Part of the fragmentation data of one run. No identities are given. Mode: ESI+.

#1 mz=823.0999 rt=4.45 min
m/z 230.1138 Th, 1.00 | 337.2244 Th, 0.28 | 365.2195 Th, 0.22 | 183.1501 Th, 0.11 | 231.1162 Th, 0.10 | 155.0807 Th, 0.10 | 594.3237 Th, 0.09 | 609.3403 Th, 0.09 | 494.2725 Th, 0.08 | 338.2275 Th, 0.08

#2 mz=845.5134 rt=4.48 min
m/z 845.5125 Th, 1.00 | 339.2037 Th, 0.37 | 452.2877 Th, 0.30 | 211.1441 Th, 0.27 | 615.3514 Th, 0.26 | 714.4173 Th, 0.24 | 502.2671 Th, 0.20 | 183.1493 Th, 0.15 | 601.3332 Th, 0.13 | 715.4186 Th, 0.12

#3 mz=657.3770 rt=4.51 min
m/z 231.1706 Th, 1.00 | 395.2065 Th, 0.94 | 419.2163 Th, 0.69 | 183.1502 Th, 0.66 | 410.2113 Th, 0.56 | 211.1456 Th, 0.54 | 458.7375 Th, 0.52 | 443.7314 Th, 0.51 | 515.2781 Th, 0.50 | 467.7428 Th, 0.44

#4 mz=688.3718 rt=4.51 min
m/z 169.1342 Th, 1.00 | 338.1361 Th, 0.65 | 437.2035 Th, 0.56 | 409.2085 Th, 0.45 | 197.1299 Th, 0.28 | 116.0720 Th, 0.19 | 438.2066 Th, 0.14 | 70.0662 Th, 0.12 | 339.1425 Th, 0.12 | 568.8357 Th, 0.12

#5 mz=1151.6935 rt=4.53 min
m/z 1151.6931 Th, 1.00 | 682.3941 Th, 0.02 | 410.2513 Th, 0.01 | 554.3309 Th, 0.01 | 583.3339 Th, 0.01 | 571.3647 Th, 0.01 | 441.3018 Th, 0.01 | 1149.5771 Th, 0.01

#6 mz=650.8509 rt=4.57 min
m/z 230.1143 Th, 1.00 | 201.1255 Th, 0.36 | 337.2252 Th, 0.29 | 300.1947 Th, 0.26 | 173.1295 Th, 0.25 | 365.2220 Th, 0.22 | 155.0814 Th, 0.17 | 298.1171 Th, 0.14 | 213.0888 Th, 0.12 | 426.1815 Th, 0.10

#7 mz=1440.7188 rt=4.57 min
m/z 1440.7212 Th, 1.00 | 495.2228 Th, 0.18 | 623.3181 Th, 0.15 | 233.1304 Th, 0.14 | 632.3134 Th, 0.13 | 261.1255 Th, 0.12 | 809.4149 Th, 0.09 | 424.1848 Th, 0.08 | 755.3336 Th, 0.08 | 521.2480 Th, 0.07

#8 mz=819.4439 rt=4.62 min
m/z 819.4436 Th, 1.00 | 816.4554 Th, 0.45 | 541.2812 Th, 0.44 | 815.9574 Th, 0.42 | 470.2452 Th, 0.40 | 339.2036 Th, 0.36 | 342.1872 Th, 0.32 | 410.2419 Th, 0.31 | 816.9541 Th, 0.27 | 244.1303 Th, 0.27

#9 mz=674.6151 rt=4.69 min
m/z 365.1940 Th, 1.00 | 217.1193 Th, 0.84 | 314.1721 Th, 0.82 | 478.2765 Th, 0.65 | 110.0714 Th, 0.38 | 211.1446 Th, 0.29 | 183.1496 Th, 0.29 | 347.1823 Th, 0.25 | 366.1967 Th, 0.24 | 251.1516 Th, 0.20

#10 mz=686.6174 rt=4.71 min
m/z 217.1192 Th, 1.00 | 314.1709 Th, 0.95 | 183.1498 Th, 0.81 | 211.1438 Th, 0.70 | 234.1255 Th, 0.38 | 442.2462 Th, 0.31 | 110.0726 Th, 0.30 | 251.1512 Th, 0.28 | 377.1841 Th, 0.26 | 245.1295 Th, 0.25

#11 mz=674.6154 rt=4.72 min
m/z 365.1934 Th, 1.00 | 314.1722 Th, 0.86 | 217.1183 Th, 0.82 | 478.2792 Th, 0.62 | 110.0715 Th, 0.52 | 183.1493 Th, 0.33 | 211.1454 Th, 0.30 | 347.1844 Th, 0.24 | 366.1965 Th, 0.24 | 363.1780 Th, 0.21

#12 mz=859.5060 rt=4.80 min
m/z 859.5057 Th, 1.00 | 258.1100 Th, 0.74 | 169.1347 Th, 0.64 | 230.1148 Th, 0.58 | 730.9547 Th, 0.49 | 731.4565 Th, 0.46 | 851.0015 Th, 0.45 | 197.1299 Th, 0.45 | 850.5010 Th, 0.41 | 441.3093 Th, 0.35

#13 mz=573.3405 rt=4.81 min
m/z 169.1347 Th, 1.00 | 230.1148 Th, 0.63 | 197.1301 Th, 0.47 | 258.1105 Th, 0.45 | 212.1038 Th, 0.44 | 86.0977 Th, 0.39 | 240.0988 Th, 0.35 | 231.1722 Th, 0.34 | 510.8050 Th, 0.30 | 195.0773 Th, 0.23

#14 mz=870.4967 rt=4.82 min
m/z 870.4966 Th, 1.00 | 741.9454 Th, 0.07 | 861.9847 Th, 0.06 | 136.0768 Th, 0.05 | 742.4432 Th, 0.05 | 862.4922 Th, 0.05 | 821.4590 Th, 0.04 | 169.1337 Th, 0.04 | 820.9595 Th, 0.04 | 258.1135 Th, 0.03

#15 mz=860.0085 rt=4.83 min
m/z 860.0091 Th, 1.00 | 258.1100 Th, 0.86 | 169.1350 Th, 0.83 | 230.1152 Th, 0.80 | 197.1305 Th, 0.61 | 730.9561 Th, 0.51 | 240.0993 Th, 0.45 | 850.5013 Th, 0.43 | 615.8745 Th, 0.43 | 731.4581 Th, 0.43

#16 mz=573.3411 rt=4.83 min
m/z 169.1348 Th, 1.00 | 230.1152 Th, 0.81 | 212.1056 Th, 0.65 | 197.1306 Th, 0.56 | 240.1015 Th, 0.47 | 86.0972 Th, 0.45 | 258.1105 Th, 0.44 | 231.1735 Th, 0.36 | 338.1350 Th, 0.32 | 167.0799 Th, 0.28

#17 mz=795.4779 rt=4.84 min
m/z 795.4753 Th, 1.00 | 280.1672 Th, 0.74 | 341.1855 Th, 0.64 | 231.1711 Th, 0.64 | 209.0951 Th, 0.60 | 183.1496 Th, 0.59 | 199.1097 Th, 0.54 | 211.1442 Th, 0.51 | 441.3093 Th, 0.50 | 326.1719 Th, 0.49

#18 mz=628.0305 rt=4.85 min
m/z 136.0770 Th, 1.00 | 292.1317 Th, 0.64 | 181.0988 Th, 0.49 | 169.1352 Th, 0.29 | 421.1744 Th, 0.29 | 231.1718 Th, 0.28 | 86.0976 Th, 0.24 | 197.1300 Th, 0.19 | 275.1042 Th, 0.16 | 258.1098 Th, 0.12

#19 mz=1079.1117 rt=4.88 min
m/z 642.2811 Th, 1.00 | 1052.0944 Th, 0.99 | 1051.5934 Th, 0.84 | 1052.5959 Th, 0.75 | 441.3114 Th, 0.70 | 385.1802 Th, 0.68 | 612.2700 Th, 0.67 | 357.1845 Th, 0.63 | 513.2394 Th, 0.54 | 367.1692 Th, 0.52

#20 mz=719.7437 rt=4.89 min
m/z 231.1728 Th, 1.00 | 357.1851 Th, 0.82 | 642.2815 Th, 0.60 | 385.1790 Th, 0.58 | 367.1687 Th, 0.57 | 327.1748 Th, 0.56 | 612.2713 Th, 0.55 | 355.1664 Th, 0.53 | 483.2279 Th, 0.42 | 513.2390 Th, 0.42

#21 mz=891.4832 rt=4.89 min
m/z 341.1850 Th, 1.00 | 244.1326 Th, 0.40 | 725.4216 Th, 0.36 | 475.2253 Th, 0.34 | 583.3267 Th, 0.32 | 227.1049 Th, 0.28 | 342.1869 Th, 0.23 | 326.1749 Th, 0.19 | 726.4251 Th, 0.17 | 230.1161 Th, 0.16

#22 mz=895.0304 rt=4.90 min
m/z 583.3264 Th, 1.00 | 725.4249 Th, 0.68 | 475.2264 Th, 0.66 | 227.1044 Th, 0.65 | 296.1992 Th, 0.45 | 230.1154 Th, 0.45 | 326.1733 Th, 0.41 | 341.1850 Th, 0.35 | 707.4130 Th, 0.32 | 197.1313 Th, 0.29

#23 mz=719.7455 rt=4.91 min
m/z 231.1733 Th, 1.00 | 357.1845 Th, 0.97 | 327.1744 Th, 0.70 | 367.1685 Th, 0.70 | 385.1794 Th, 0.67 | 86.0978 Th, 0.66 | 230.1415 Th, 0.58 | 355.1686 Th, 0.57 | 642.2856 Th, 0.56 | 183.1515 Th, 0.50

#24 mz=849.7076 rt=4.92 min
m/z 341.1862 Th, 1.00 | 244.1322 Th, 0.52 | 365.1974 Th, 0.47 | 342.1885 Th, 0.23 | 478.2826 Th, 0.22 | 120.0819 Th, 0.12 | 110.0732 Th, 0.11 | 245.1327 Th, 0.10 | 395.2328 Th, 0.10 | 147.0778 Th, 0.10

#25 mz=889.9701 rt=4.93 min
m/z 341.1857 Th, 1.00 | 244.1323 Th, 0.52 | 342.1893 Th, 0.18 | 120.0833 Th, 0.12 | 245.1185 Th, 0.10 | 583.3304 Th, 0.10 | 395.2319 Th, 0.09 | 526.2772 Th, 0.08 | 147.0780 Th, 0.08 | 296.1648 Th, 0.08

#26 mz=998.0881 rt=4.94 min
m/z 998.0882 Th, 1.00 | 405.2183 Th, 0.61 | 534.2616 Th, 0.55 | 258.1120 Th, 0.42 | 249.1632 Th, 0.29 | 441.3123 Th, 0.27 | 277.1581 Th, 0.23 | 136.0775 Th, 0.18 | 292.1335 Th, 0.18 | 843.4685 Th, 0.17

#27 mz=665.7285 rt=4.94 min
m/z 136.0774 Th, 1.00 | 249.1628 Th, 0.99 | 231.1733 Th, 0.69 | 405.2185 Th, 0.64 | 258.1118 Th, 0.59 | 86.0984 Th, 0.56 | 534.2629 Th, 0.46 | 292.1329 Th, 0.43 | 169.1358 Th, 0.43 | 277.1578 Th, 0.38

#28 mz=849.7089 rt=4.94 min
m/z 341.1860 Th, 1.00 | 365.1977 Th, 0.43 | 244.1324 Th, 0.41 | 478.2816 Th, 0.21 | 342.1900 Th, 0.19 | 120.0830 Th, 0.11 | 245.1310 Th, 0.09 | 366.1990 Th, 0.09 | 110.0730 Th, 0.08 | 395.2348 Th, 0.08

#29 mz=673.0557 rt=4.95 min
m/z 136.0776 Th, 1.00 | 249.1635 Th, 0.61 | 169.1365 Th, 0.36 | 258.1117 Th, 0.32 | 86.0984 Th, 0.30 | 231.1738 Th, 0.27 | 405.2205 Th, 0.27 | 277.1578 Th, 0.23 | 230.1152 Th, 0.15 | 197.1311 Th, 0.15

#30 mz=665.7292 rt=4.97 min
m/z 136.0773 Th, 1.00 | 249.1630 Th, 0.86 | 231.1732 Th, 0.67 | 258.1114 Th, 0.65 | 405.2197 Th, 0.65 | 277.1591 Th, 0.49 | 86.0986 Th, 0.45 | 169.1361 Th, 0.45 | 292.1338 Th, 0.40 | 101.0729 Th, 0.38

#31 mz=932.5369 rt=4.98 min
m/z 932.5370 Th, 1.00 | 341.1868 Th, 0.55 | 541.2863 Th, 0.42 | 688.3552 Th, 0.31 | 339.2079 Th, 0.31 | 470.2475 Th, 0.30 | 342.1890 Th, 0.28 | 244.1321 Th, 0.24 | 801.4440 Th, 0.21 | 410.2459 Th, 0.21

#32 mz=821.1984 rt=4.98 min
m/z 341.1865 Th, 1.00 | 251.1533 Th, 0.56 | 244.1329 Th, 0.51 | 364.2402 Th, 0.37 | 342.1898 Th, 0.22 | 166.0648 Th, 0.16 | 120.0835 Th, 0.14 | 245.1346 Th, 0.12 | 183.1528 Th, 0.12 | 223.1609 Th, 0.10

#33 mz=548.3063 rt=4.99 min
m/z 136.0780 Th, 1.00 | 339.2075 Th, 0.83 | 165.0575 Th, 0.81 | 182.0843 Th, 0.73 | 410.2455 Th, 0.57 | 541.2875 Th, 0.52 | 470.2500 Th, 0.44 | 86.0984 Th, 0.44 | 120.0828 Th, 0.43 | 183.1525 Th, 0.39

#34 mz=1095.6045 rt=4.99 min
m/z 1095.6023 Th, 1.00 | 801.4423 Th, 0.39 | 541.2874 Th, 0.34 | 688.3558 Th, 0.30 | 914.5278 Th, 0.30 | 339.2066 Th, 0.25 | 470.2499 Th, 0.25 | 410.2474 Th, 0.19 | 802.4460 Th, 0.18 | 915.5333 Th, 0.17

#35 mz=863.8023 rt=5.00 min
m/z 341.1850 Th, 1.00 | 244.1338 Th, 0.56 | 328.2274 Th, 0.50 | 136.0781 Th, 0.29 | 120.0828 Th, 0.28 | 197.1297 Th, 0.28 | 342.1893 Th, 0.26 | 169.1336 Th, 0.26 | 722.8742 Th, 0.16 | 649.3380 Th, 0.16

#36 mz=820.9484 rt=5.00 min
m/z 341.1871 Th, 1.00 | 244.1325 Th, 0.54 | 251.1537 Th, 0.48 | 364.2389 Th, 0.41 | 342.1903 Th, 0.19 | 223.1586 Th, 0.19 | 120.0832 Th, 0.16 | 296.1655 Th, 0.14 | 245.1351 Th, 0.13 | 147.0804 Th, 0.12

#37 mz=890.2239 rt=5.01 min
m/z 341.1875 Th, 1.00 | 244.1337 Th, 0.45 | 342.1907 Th, 0.27 | 314.1782 Th, 0.26 | 245.1326 Th, 0.19 | 120.0825 Th, 0.19 | 527.2885 Th, 0.16 | 263.1432 Th, 0.14 | 217.1370 Th, 0.14 | 340.1666 Th, 0.14

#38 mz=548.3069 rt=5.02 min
m/z 136.0782 Th, 1.00 | 339.2075 Th, 0.90 | 165.0573 Th, 0.85 | 182.0844 Th, 0.75 | 410.2473 Th, 0.61 | 86.0987 Th, 0.60 | 342.1906 Th, 0.50 | 120.0831 Th, 0.49 | 183.1525 Th, 0.45 | 541.2928 Th, 0.45

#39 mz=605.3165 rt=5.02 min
m/z 120.0832 Th, 1.00 | 339.2100 Th, 0.53 | 410.2454 Th, 0.41 | 355.1012 Th, 0.37 | 245.1891 Th, 0.22 | 86.0984 Th, 0.22 | 183.1532 Th, 0.22 | 345.1172 Th, 0.22 | 325.0921 Th, 0.20 | 340.2123 Th, 0.19

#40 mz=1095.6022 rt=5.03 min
m/z 1095.6019 Th, 1.00 | 801.4447 Th, 0.46 | 341.1852 Th, 0.43 | 541.2873 Th, 0.34 | 914.5362 Th, 0.30 | 688.3588 Th, 0.27 | 410.2455 Th, 0.24 | 339.2102 Th, 0.22 | 470.2469 Th, 0.20 | 342.1900 Th, 0.19

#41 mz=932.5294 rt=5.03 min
m/z 341.1902 Th, 1.00 | 244.1344 Th, 0.51 | 169.1370 Th, 0.33 | 342.1883 Th, 0.30 | 136.0784 Th, 0.29 | 183.1520 Th, 0.26 | 441.3171 Th, 0.21 | 231.1734 Th, 0.20 | 120.0824 Th, 0.20 | 227.1053 Th, 0.20

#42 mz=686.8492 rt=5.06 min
m/z 120.0834 Th, 1.00 | 295.1711 Th, 0.55 | 339.2101 Th, 0.49 | 410.2461 Th, 0.42 | 86.0983 Th, 0.40 | 355.1032 Th, 0.37 | 182.0856 Th, 0.25 | 136.0790 Th, 0.22 | 337.0902 Th, 0.21 | 345.1168 Th, 0.20

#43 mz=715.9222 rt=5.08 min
m/z 365.1995 Th, 1.00 | 478.2850 Th, 0.78 | 292.1333 Th, 0.56 | 188.0743 Th, 0.52 | 688.4259 Th, 0.52 | 393.2426 Th, 0.46 | 205.1017 Th, 0.40 | 479.2911 Th, 0.30 | 211.1483 Th, 0.29 | 689.4238 Th, 0.27

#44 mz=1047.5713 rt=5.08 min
m/z 339.2094 Th, 1.00 | 656.3187 Th, 0.96 | 803.3891 Th, 0.71 | 916.4741 Th, 0.62 | 1047.5710 Th, 0.61 | 410.2466 Th, 0.53 | 344.1324 Th, 0.44 | 583.3359 Th, 0.44 | 591.3607 Th, 0.41 | 657.3224 Th, 0.39

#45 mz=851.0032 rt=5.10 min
m/z 437.2110 Th, 1.00 | 169.1370 Th, 0.57 | 409.2162 Th, 0.56 | 338.1409 Th, 0.53 | 231.1748 Th, 0.48 | 550.2966 Th, 0.38 | 441.3151 Th, 0.34 | 211.1479 Th, 0.28 | 183.1530 Th, 0.26 | 438.2143 Th, 0.24

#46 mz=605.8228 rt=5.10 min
m/z 339.2099 Th, 1.00 | 182.0847 Th, 0.73 | 410.2467 Th, 0.68 | 136.0784 Th, 0.60 | 219.0840 Th, 0.57 | 171.0804 Th, 0.54 | 165.0580 Th, 0.53 | 183.1527 Th, 0.52 | 86.0990 Th, 0.33 | 557.3189 Th, 0.32

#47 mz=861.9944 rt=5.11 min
m/z 861.9949 Th, 1.00 | 437.2110 Th, 0.29 | 231.1741 Th, 0.17 | 409.2164 Th, 0.17 | 169.1371 Th, 0.15 | 338.1416 Th, 0.14 | 441.3157 Th, 0.12 | 550.2969 Th, 0.11 | 211.1481 Th, 0.08 | 438.2132 Th, 0.07

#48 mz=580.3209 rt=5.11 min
m/z 169.1364 Th, 1.00 | 86.0988 Th, 0.74 | 424.2213 Th, 0.70 | 231.1750 Th, 0.48 | 195.0798 Th, 0.41 | 167.0852 Th, 0.40 | 478.2434 Th, 0.37 | 424.8869 Th, 0.36 | 70.0676 Th, 0.33 | 338.1418 Th, 0.26

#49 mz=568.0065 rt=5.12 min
m/z 169.1371 Th, 1.00 | 338.1399 Th, 0.35 | 437.2102 Th, 0.27 | 197.1322 Th, 0.24 | 409.2134 Th, 0.20 | 86.0987 Th, 0.16 | 231.1746 Th, 0.14 | 510.8095 Th, 0.14 | 170.1412 Th, 0.14 | 183.1535 Th, 0.12

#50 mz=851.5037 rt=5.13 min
m/z 437.2100 Th, 1.00 | 169.1367 Th, 0.77 | 338.1407 Th, 0.67 | 409.2152 Th, 0.66 | 231.1743 Th, 0.50 | 441.3147 Th, 0.36 | 211.1482 Th, 0.34 | 183.1525 Th, 0.32 | 550.2962 Th, 0.31 | 438.2133 Th, 0.24

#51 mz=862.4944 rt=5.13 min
m/z 862.4947 Th, 1.00 | 437.2115 Th, 0.27 | 169.1372 Th, 0.16 | 338.1402 Th, 0.15 | 231.1747 Th, 0.14 | 409.2143 Th, 0.14 | 441.3134 Th, 0.10 | 550.2962 Th, 0.09 | 183.1525 Th, 0.09 | 211.1481 Th, 0.08

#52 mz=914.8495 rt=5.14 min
m/z 583.3333 Th, 1.00 | 475.2308 Th, 0.81 | 653.3713 Th, 0.69 | 227.1067 Th, 0.61 | 453.2532 Th, 0.50 | 340.1677 Th, 0.47 | 326.1768 Th, 0.40 | 455.2726 Th, 0.36 | 638.3602 Th, 0.31 | 584.3364 Th, 0.29

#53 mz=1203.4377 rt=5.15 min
m/z 731.4635 Th, 1.00 | 730.9625 Th, 0.93 | 441.3131 Th, 0.88 | 1151.7054 Th, 0.88 | 539.3260 Th, 0.73 | 231.1745 Th, 0.62 | 197.1309 Th, 0.60 | 136.0777 Th, 0.58 | 1117.6156 Th, 0.57 | 1152.7089 Th, 0.56

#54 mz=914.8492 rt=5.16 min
m/z 583.3325 Th, 1.00 | 475.2294 Th, 0.75 | 653.3732 Th, 0.72 | 227.1069 Th, 0.71 | 453.2523 Th, 0.55 | 326.1763 Th, 0.43 | 340.1682 Th, 0.42 | 455.2733 Th, 0.42 | 638.3583 Th, 0.37 | 584.3399 Th, 0.28

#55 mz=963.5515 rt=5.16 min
m/z 136.0777 Th, 1.00 | 169.1358 Th, 0.68 | 231.1748 Th, 0.65 | 583.3306 Th, 0.59 | 197.1329 Th, 0.54 | 120.0831 Th, 0.48 | 86.0982 Th, 0.43 | 292.1354 Th, 0.43 | 227.1059 Th, 0.42 | 441.3137 Th, 0.39

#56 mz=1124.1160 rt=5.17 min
m/z 583.3309 Th, 1.00 | 475.2296 Th, 0.95 | 227.1061 Th, 0.64 | 326.1762 Th, 0.59 | 638.3603 Th, 0.41 | 1057.5536 Th, 0.35 | 584.3359 Th, 0.33 | 1058.5544 Th, 0.30 | 455.2726 Th, 0.29 | 342.1884 Th, 0.27

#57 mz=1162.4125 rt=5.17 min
m/z 730.9657 Th, 1.00 | 1151.7047 Th, 0.90 | 441.3143 Th, 0.80 | 731.4630 Th, 0.72 | 169.1370 Th, 0.65 | 197.1315 Th, 0.63 | 231.1750 Th, 0.60 | 1152.7172 Th, 0.59 | 321.1853 Th, 0.58 | 1094.6802 Th, 0.55

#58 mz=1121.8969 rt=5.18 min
m/z 197.1303 Th, 1.00 | 583.3283 Th, 0.92 | 475.2299 Th, 0.88 | 169.1360 Th, 0.85 | 730.9604 Th, 0.80 | 441.3141 Th, 0.78 | 310.2161 Th, 0.69 | 231.1734 Th, 0.64 | 120.0829 Th, 0.61 | 227.1065 Th, 0.61

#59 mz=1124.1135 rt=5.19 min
m/z 169.1364 Th, 1.00 | 730.9613 Th, 0.91 | 441.3138 Th, 0.82 | 310.2174 Th, 0.76 | 731.4625 Th, 0.76 | 197.1309 Th, 0.74 | 120.0830 Th, 0.70 | 136.0779 Th, 0.69 | 231.1749 Th, 0.64 | 421.1774 Th, 0.60

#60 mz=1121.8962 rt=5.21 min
m/z 169.1368 Th, 1.00 | 310.2180 Th, 0.79 | 136.0777 Th, 0.75 | 197.1325 Th, 0.67 | 441.3122 Th, 0.65 | 730.9582 Th, 0.65 | 185.1687 Th, 0.60 | 731.4640 Th, 0.59 | 120.0836 Th, 0.57 | 583.3305 Th, 0.53

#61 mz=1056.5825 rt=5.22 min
m/z 245.1178 Th, 1.00 | 583.3317 Th, 0.91 | 638.3552 Th, 0.40 | 455.2694 Th, 0.36 | 296.2005 Th, 0.35 | 340.1652 Th, 0.32 | 827.4362 Th, 0.31 | 475.2280 Th, 0.28 | 1032.6200 Th, 0.28 | 584.3350 Th, 0.26

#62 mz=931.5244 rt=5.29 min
m/z 649.3298 Th, 1.00 | 231.1741 Th, 0.96 | 233.1323 Th, 0.76 | 649.8323 Th, 0.73 | 143.1200 Th, 0.72 | 169.1361 Th, 0.62 | 136.0773 Th, 0.61 | 261.1268 Th, 0.55 | 722.8620 Th, 0.54 | 779.4055 Th, 0.54

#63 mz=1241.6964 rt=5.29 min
m/z 1151.7063 Th, 1.00 | 441.3140 Th, 0.91 | 1131.5852 Th, 0.79 | 864.4589 Th, 0.77 | 1131.0842 Th, 0.77 | 730.9638 Th, 0.73 | 734.3810 Th, 0.73 | 807.9152 Th, 0.72 | 864.9623 Th, 0.68 | 649.3282 Th, 0.67

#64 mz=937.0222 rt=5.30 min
m/z 120.0821 Th, 1.00 | 136.0772 Th, 0.86 | 143.1195 Th, 0.57 | 169.1368 Th, 0.52 | 231.1738 Th, 0.47 | 197.1309 Th, 0.46 | 86.0987 Th, 0.44 | 233.1319 Th, 0.41 | 261.1261 Th, 0.41 | 211.1472 Th, 0.40

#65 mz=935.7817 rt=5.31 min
m/z 120.0826 Th, 1.00 | 136.0778 Th, 0.78 | 233.1320 Th, 0.76 | 169.1359 Th, 0.73 | 197.1317 Th, 0.66 | 231.1739 Th, 0.60 | 649.8305 Th, 0.56 | 143.1198 Th, 0.53 | 183.1528 Th, 0.53 | 86.0985 Th, 0.53

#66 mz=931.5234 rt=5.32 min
m/z 120.0826 Th, 1.00 | 231.1728 Th, 0.90 | 136.0775 Th, 0.85 | 169.1360 Th, 0.76 | 197.1309 Th, 0.67 | 649.3307 Th, 0.66 | 143.1206 Th, 0.62 | 649.8275 Th, 0.62 | 233.1312 Th, 0.53 | 183.1522 Th, 0.49

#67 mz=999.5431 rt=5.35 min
m/z 120.0828 Th, 1.00 | 136.0774 Th, 0.67 | 197.1312 Th, 0.55 | 169.1360 Th, 0.53 | 231.1740 Th, 0.48 | 226.1188 Th, 0.46 | 395.2329 Th, 0.43 | 526.2761 Th, 0.41 | 86.0982 Th, 0.39 | 475.2273 Th, 0.38

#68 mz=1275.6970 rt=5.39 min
m/z 475.2250 Th, 1.00 | 583.3266 Th, 0.72 | 1057.5447 Th, 0.42 | 638.3530 Th, 0.34 | 326.1751 Th, 0.32 | 227.1030 Th, 0.28 | 1032.6110 Th, 0.28 | 1058.5474 Th, 0.24 | 476.2332 Th, 0.24 | 584.3281 Th, 0.22

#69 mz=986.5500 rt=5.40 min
m/z 136.0772 Th, 1.00 | 120.0823 Th, 0.76 | 169.1349 Th, 0.71 | 231.1719 Th, 0.63 | 197.1304 Th, 0.51 | 292.1333 Th, 0.50 | 258.1101 Th, 0.43 | 86.0984 Th, 0.43 | 211.1455 Th, 0.41 | 742.8799 Th, 0.41

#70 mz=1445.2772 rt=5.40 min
m/z 731.4594 Th, 1.00 | 730.9589 Th, 0.90 | 1151.7039 Th, 0.83 | 441.3101 Th, 0.80 | 1152.7051 Th, 0.70 | 233.0976 Th, 0.63 | 1094.6824 Th, 0.53 | 231.1725 Th, 0.51 | 245.1310 Th, 0.49 | 226.1591 Th, 0.49

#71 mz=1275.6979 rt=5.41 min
m/z 475.2267 Th, 1.00 | 583.3274 Th, 0.74 | 638.3535 Th, 0.40 | 1057.5394 Th, 0.38 | 326.1722 Th, 0.34 | 476.2283 Th, 0.34 | 227.1041 Th, 0.33 | 1032.6058 Th, 0.27 | 584.3300 Th, 0.26 | 455.2680 Th, 0.22

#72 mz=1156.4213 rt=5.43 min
m/z 233.0981 Th, 1.00 | 217.1364 Th, 0.88 | 120.0821 Th, 0.81 | 136.0764 Th, 0.69 | 231.1729 Th, 0.68 | 245.1311 Th, 0.67 | 197.1310 Th, 0.65 | 730.9588 Th, 0.62 | 1151.7001 Th, 0.56 | 169.1348 Th, 0.53

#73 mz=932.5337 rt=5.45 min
m/z 136.0772 Th, 1.00 | 231.1726 Th, 0.80 | 914.5230 Th, 0.71 | 169.1347 Th, 0.61 | 197.1296 Th, 0.57 | 292.1321 Th, 0.57 | 801.4379 Th, 0.56 | 667.8486 Th, 0.51 | 688.3533 Th, 0.44 | 183.1508 Th, 0.43

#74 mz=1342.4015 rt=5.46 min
m/z 475.2254 Th, 1.00 | 583.3270 Th, 0.62 | 1057.5436 Th, 0.44 | 227.1040 Th, 0.33 | 326.1732 Th, 0.29 | 638.3522 Th, 0.26 | 1032.6119 Th, 0.26 | 476.2294 Th, 0.23 | 1058.5475 Th, 0.22 | 584.3300 Th, 0.19

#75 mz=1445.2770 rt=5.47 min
m/z 1151.6959 Th, 1.00 | 731.4575 Th, 0.89 | 730.9562 Th, 0.84 | 441.3110 Th, 0.77 | 233.0977 Th, 0.50 | 1094.6770 Th, 0.48 | 245.1312 Th, 0.47 | 1152.6995 Th, 0.44 | 217.1349 Th, 0.43 | 731.9578 Th, 0.40

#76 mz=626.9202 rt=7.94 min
m/z 624.0344 Th, 1.00 | 623.0323 Th, 0.21 | 542.0087 Th, 0.14 | 625.0316 Th, 0.10 | 541.0145 Th, 0.07 | 478.0050 Th, 0.05

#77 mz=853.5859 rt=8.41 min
m/z 853.5842 Th, 1.00

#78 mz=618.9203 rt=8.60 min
m/z 540.0067 Th, 1.00 | 477.9903 Th, 0.38 | 558.0166 Th, 0.36 | 393.9707 Th, 0.21 | 475.9934 Th, 0.19 | 455.9892 Th, 0.18 | 413.9781 Th, 0.15 | 415.9746 Th, 0.13 | 331.9554 Th, 0.11 | 541.0070 Th, 0.08

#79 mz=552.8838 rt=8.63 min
m/z 89.0598 Th, 1.00 | 377.2158 Th, 0.77

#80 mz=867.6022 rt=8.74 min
m/z 867.6013 Th, 1.00 | 133.0852 Th, 0.04

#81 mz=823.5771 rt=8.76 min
m/z 823.5735 Th, 1.00 | 365.1063 Th, 0.03

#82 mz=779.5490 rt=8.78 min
m/z 779.5476 Th, 1.00

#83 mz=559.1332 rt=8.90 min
m/z 559.1326 Th, 1.00 | 357.0706 Th, 0.17 | 301.0605 Th, 0.13 | 225.0639 Th, 0.09 | 300.0577 Th, 0.09 | 227.0406 Th, 0.07 | 299.0640 Th, 0.07 | 285.0141 Th, 0.06 | 223.0616 Th, 0.05 | 287.0100 Th, 0.05

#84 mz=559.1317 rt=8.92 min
m/z 559.1320 Th, 1.00 | 357.0676 Th, 0.13 | 299.0652 Th, 0.10 | 225.0609 Th, 0.08 | 301.0626 Th, 0.08 | 223.0659 Th, 0.07 | 300.0638 Th, 0.07 | 287.0114 Th, 0.05 | 227.0393 Th, 0.05 | 285.0139 Th, 0.05

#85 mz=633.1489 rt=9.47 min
m/z 633.1495 Th, 1.00 | 357.0701 Th, 0.16 | 355.0721 Th, 0.11 | 301.0604 Th, 0.09 | 356.0720 Th, 0.07 | 299.0625 Th, 0.07 | 223.0663 Th, 0.06 | 285.0118 Th, 0.06 | 225.0516 Th, 0.06 | 300.0623 Th, 0.05

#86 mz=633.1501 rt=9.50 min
m/z 633.1504 Th, 1.00 | 357.0668 Th, 0.15 | 223.0644 Th, 0.09 | 355.0699 Th, 0.09 | 301.0611 Th, 0.08 | 299.0636 Th, 0.08 | 356.0726 Th, 0.07 | 287.0064 Th, 0.07 | 225.0455 Th, 0.07 | 300.0612 Th, 0.05

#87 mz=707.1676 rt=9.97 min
m/z 707.1672 Th, 1.00 | 357.0684 Th, 0.09 | 356.0709 Th, 0.07 | 355.0685 Th, 0.06 | 223.0630 Th, 0.05 | 301.0589 Th, 0.05 | 360.0312 Th, 0.04 | 365.1105 Th, 0.04 | 299.0654 Th, 0.03 | 225.0616 Th, 0.03

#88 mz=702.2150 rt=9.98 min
m/z 355.0719 Th, 1.00 | 299.0615 Th, 0.40 | 356.0713 Th, 0.38 | 359.0276 Th, 0.36 | 285.0107 Th, 0.33 | 223.0646 Th, 0.32 | 429.0881 Th, 0.23 | 225.0445 Th, 0.22 | 357.0694 Th, 0.18 | 360.0294 Th, 0.17

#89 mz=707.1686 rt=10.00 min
m/z 707.1685 Th, 1.00 | 357.0697 Th, 0.09 | 299.0636 Th, 0.07 | 355.0710 Th, 0.07 | 356.0701 Th, 0.05 | 361.0272 Th, 0.05 | 301.0591 Th, 0.05 | 223.0637 Th, 0.04 | 285.0096 Th, 0.04 | 359.0289 Th, 0.04

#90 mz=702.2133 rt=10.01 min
m/z 355.0703 Th, 1.00 | 299.0623 Th, 0.58 | 359.0290 Th, 0.47 | 285.0104 Th, 0.39 | 223.0640 Th, 0.36 | 356.0703 Th, 0.33 | 225.0442 Th, 0.29 | 429.0898 Th, 0.22 | 371.1023 Th, 0.21 | 357.0680 Th, 0.18

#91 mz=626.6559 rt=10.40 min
m/z 623.0310 Th, 1.00 | 624.0326 Th, 0.77 | 541.0089 Th, 0.12 | 542.0119 Th, 0.08 | 625.0443 Th, 0.08 | 559.0217 Th, 0.07 | 539.9989 Th, 0.06 | 393.9770 Th, 0.05 | 478.9977 Th, 0.05 | 477.9861 Th, 0.05

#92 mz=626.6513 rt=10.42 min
m/z 623.0323 Th, 1.00 | 624.0347 Th, 0.69 | 541.0116 Th, 0.11 | 625.0408 Th, 0.08 | 559.0147 Th, 0.07 | 477.9962 Th, 0.06 | 476.9923 Th, 0.05 | 540.0039 Th, 0.05 | 542.0104 Th, 0.04 | 479.0036 Th, 0.04

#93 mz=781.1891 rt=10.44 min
m/z 781.1868 Th, 1.00 | 355.0728 Th, 0.13 | 299.0655 Th, 0.12 | 357.0700 Th, 0.11 | 356.0718 Th, 0.08 | 359.0278 Th, 0.06 | 300.0621 Th, 0.06 | 361.0298 Th, 0.06 | 301.0597 Th, 0.06 | 223.0685 Th, 0.05

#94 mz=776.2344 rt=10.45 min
m/z 355.0713 Th, 1.00 | 299.0631 Th, 0.61 | 371.1008 Th, 0.42 | 359.0296 Th, 0.37 | 356.0737 Th, 0.37 | 223.0636 Th, 0.30 | 429.0859 Th, 0.23 | 285.0088 Th, 0.19 | 360.0323 Th, 0.17 | 225.0439 Th, 0.17

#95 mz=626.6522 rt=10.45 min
m/z 623.0319 Th, 1.00 | 624.0358 Th, 0.72 | 541.0056 Th, 0.12 | 625.0342 Th, 0.09 | 542.0148 Th, 0.08 | 559.0200 Th, 0.06 | 477.9903 Th, 0.05 | 478.9981 Th, 0.05 | 622.0294 Th, 0.04 | 247.9332 Th, 0.04

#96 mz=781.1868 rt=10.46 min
m/z 781.1873 Th, 1.00 | 357.0701 Th, 0.12 | 355.0701 Th, 0.11 | 356.0715 Th, 0.09 | 299.0625 Th, 0.07 | 359.0290 Th, 0.06 | 301.0602 Th, 0.05 | 300.0628 Th, 0.05 | 223.0642 Th, 0.05 | 361.0266 Th, 0.05

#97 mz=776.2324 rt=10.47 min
m/z 355.0716 Th, 1.00 | 299.0634 Th, 0.54 | 359.0297 Th, 0.44 | 371.1024 Th, 0.39 | 356.0709 Th, 0.39 | 223.0640 Th, 0.31 | 285.0112 Th, 0.28 | 429.0882 Th, 0.27 | 357.0684 Th, 0.22 | 225.0431 Th, 0.21

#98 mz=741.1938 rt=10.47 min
m/z 299.0617 Th, 1.00 | 359.0293 Th, 0.58 | 167.0568 Th, 0.35 | 149.0455 Th, 0.35 | 239.0946 Th, 0.31 | 300.0628 Th, 0.27 | 355.0710 Th, 0.26 | 415.0368 Th, 0.25 | 225.0428 Th, 0.23 | 281.0511 Th, 0.19

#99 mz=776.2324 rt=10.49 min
m/z 355.0723 Th, 1.00 | 299.0628 Th, 0.53 | 359.0279 Th, 0.43 | 223.0638 Th, 0.36 | 356.0705 Th, 0.36 | 371.1045 Th, 0.36 | 285.0109 Th, 0.28 | 357.0693 Th, 0.25 | 225.0439 Th, 0.22 | 300.0639 Th, 0.18

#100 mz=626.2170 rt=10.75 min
m/z 623.0320 Th, 1.00 | 624.0345 Th, 0.26 | 541.0085 Th, 0.11 | 622.0264 Th, 0.06 | 355.0721 Th, 0.06 | 299.0646 Th, 0.05 | 285.0109 Th, 0.04 | 540.0062 Th, 0.04 | 559.0150 Th, 0.03 | 478.9935 Th, 0.03

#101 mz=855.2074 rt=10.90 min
m/z 855.2086 Th, 1.00 | 355.0719 Th, 0.36 | 356.0742 Th, 0.21 | 357.0682 Th, 0.20 | 299.0603 Th, 0.11 | 359.0284 Th, 0.10 | 371.1018 Th, 0.10 | 285.0096 Th, 0.08 | 300.0653 Th, 0.08 | 373.0988 Th, 0.08

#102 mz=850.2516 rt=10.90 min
m/z 355.0714 Th, 1.00 | 371.1020 Th, 0.42 | 299.0625 Th, 0.40 | 356.0712 Th, 0.33 | 359.0293 Th, 0.32 | 429.0912 Th, 0.24 | 223.0654 Th, 0.21 | 357.0716 Th, 0.20 | 285.0114 Th, 0.19 | 372.1031 Th, 0.14

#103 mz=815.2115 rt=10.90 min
m/z 355.0724 Th, 1.00 | 299.0634 Th, 0.75 | 239.0958 Th, 0.60 | 356.0707 Th, 0.45 | 359.0307 Th, 0.31 | 285.0128 Th, 0.30 | 167.0559 Th, 0.23 | 300.0630 Th, 0.22 | 357.0664 Th, 0.21 | 149.0450 Th, 0.20

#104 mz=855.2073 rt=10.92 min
m/z 855.2060 Th, 1.00 | 355.0701 Th, 0.29 | 356.0716 Th, 0.25 | 357.0687 Th, 0.19 | 299.0630 Th, 0.15 | 359.0275 Th, 0.14 | 371.1042 Th, 0.13 | 373.0965 Th, 0.12 | 300.0639 Th, 0.11 | 285.0089 Th, 0.11

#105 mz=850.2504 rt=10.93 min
m/z 355.0707 Th, 1.00 | 299.0644 Th, 0.38 | 359.0292 Th, 0.35 | 371.1013 Th, 0.32 | 356.0711 Th, 0.27 | 429.0897 Th, 0.26 | 285.0111 Th, 0.19 | 223.0647 Th, 0.19 | 357.0704 Th, 0.19 | 360.0304 Th, 0.14

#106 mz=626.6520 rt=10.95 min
m/z 623.0329 Th, 1.00 | 624.0337 Th, 0.71 | 541.0125 Th, 0.12 | 625.0371 Th, 0.10 | 559.0184 Th, 0.08 | 479.9956 Th, 0.06 | 394.9759 Th, 0.05 | 622.0270 Th, 0.05 | 190.9014 Th, 0.04 | 540.0097 Th, 0.04

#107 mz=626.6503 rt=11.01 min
m/z 623.0325 Th, 1.00 | 624.0329 Th, 0.71 | 541.0102 Th, 0.19 | 478.9928 Th, 0.10 | 625.0398 Th, 0.07 | 542.0096 Th, 0.06 | 559.0222 Th, 0.06 | 477.0003 Th, 0.05 | 622.9355 Th, 0.04 | 540.0057 Th, 0.04

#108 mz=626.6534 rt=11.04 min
m/z 623.0331 Th, 1.00 | 624.0345 Th, 0.76 | 541.0171 Th, 0.11 | 625.0318 Th, 0.11 | 542.0104 Th, 0.07 | 559.0272 Th, 0.07 | 478.9887 Th, 0.07 | 540.0018 Th, 0.06 | 477.9901 Th, 0.06 | 622.0378 Th, 0.05

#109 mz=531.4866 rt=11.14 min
m/z 531.4857 Th, 1.00 | 365.1052 Th, 0.70 | 366.1101 Th, 0.09 | 330.8460 Th, 0.05

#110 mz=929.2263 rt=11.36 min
m/z 929.2233 Th, 1.00 | 355.0701 Th, 0.16 | 356.0734 Th, 0.11 | 357.0686 Th, 0.09 | 299.0634 Th, 0.06 | 371.1012 Th, 0.06 | 429.0887 Th, 0.05 | 360.0288 Th, 0.05 | 359.0293 Th, 0.05 | 372.1008 Th, 0.04

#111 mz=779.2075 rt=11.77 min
m/z 779.2076 Th, 1.00 | 355.0727 Th, 0.08 | 357.0656 Th, 0.06 | 356.0767 Th, 0.04

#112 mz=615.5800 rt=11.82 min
m/z 615.5803 Th, 1.00 | 365.1064 Th, 0.05

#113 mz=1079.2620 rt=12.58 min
m/z 1077.2609 Th, 1.00 | 1079.2612 Th, 0.72

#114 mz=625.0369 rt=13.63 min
m/z 622.0287 Th, 1.00 | 623.0321 Th, 0.17 | 540.0059 Th, 0.11 | 477.9905 Th, 0.05 | 558.0167 Th, 0.04 | 475.9948 Th, 0.03 | 393.9711 Th, 0.02 | 455.9886 Th, 0.02

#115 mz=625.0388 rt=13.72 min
m/z 622.0289 Th, 1.00 | 623.0317 Th, 0.17 | 540.0061 Th, 0.11 | 477.9898 Th, 0.04 | 558.0164 Th, 0.04 | 475.9946 Th, 0.03 | 393.9720 Th, 0.02

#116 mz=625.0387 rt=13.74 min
m/z 622.0286 Th, 1.00 | 623.0314 Th, 0.18 | 540.0060 Th, 0.11 | 477.9894 Th, 0.04 | 558.0176 Th, 0.04 | 475.9945 Th, 0.03 | 393.9703 Th, 0.02 | 455.9888 Th, 0.02

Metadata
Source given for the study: food metagenome
Instrument: maXis
Preparation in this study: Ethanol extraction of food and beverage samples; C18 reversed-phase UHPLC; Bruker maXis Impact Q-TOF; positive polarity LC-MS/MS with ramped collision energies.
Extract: ethanol
Method: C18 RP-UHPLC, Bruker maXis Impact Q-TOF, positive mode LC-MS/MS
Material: food and beverage
Title: Global Foodomics dataset 3500
